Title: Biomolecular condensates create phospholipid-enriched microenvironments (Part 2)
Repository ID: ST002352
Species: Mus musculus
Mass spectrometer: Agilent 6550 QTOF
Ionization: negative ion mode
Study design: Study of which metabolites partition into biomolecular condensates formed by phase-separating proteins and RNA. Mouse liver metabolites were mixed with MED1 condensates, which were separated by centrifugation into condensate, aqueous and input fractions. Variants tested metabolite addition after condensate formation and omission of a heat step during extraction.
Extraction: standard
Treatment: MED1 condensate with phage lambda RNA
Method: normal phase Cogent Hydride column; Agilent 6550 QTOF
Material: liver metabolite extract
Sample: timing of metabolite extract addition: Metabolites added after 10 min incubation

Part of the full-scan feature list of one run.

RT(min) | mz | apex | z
26.31 | 216.039 | 5.6e4 | -
26.31 | 175.021 | 4.8e4 | -
26.31 | 131.014 | 4.6e4 | -
26.33 | 105.017 | 2.6e5 | -
26.40 | 156.992 | 3.8e6 | 1
26.40 | 352.945 | 2.4e5 | -
26.40 | 450.922 | 1.6e5 | -
26.40 | 254.968 | 1.5e5 | -
26.40 | 243.076 | 1.5e5 | -
26.40 | 145.099 | 1.3e5 | 1
26.40 | 548.899 | 8.7e4 | -
26.40 | 646.876 | 7.5e4 | -
26.40 | 263.098 | 6.0e4 | -
26.40 | 354.944 | 5.8e4 | -
26.40 | 452.921 | 5.1e4 | -
26.41 | 366.996 | 7.3e4 | -
26.55 | 329.040 | 2.1e5 | 1
26.71 | 659.085 | 4.7e4 | 1
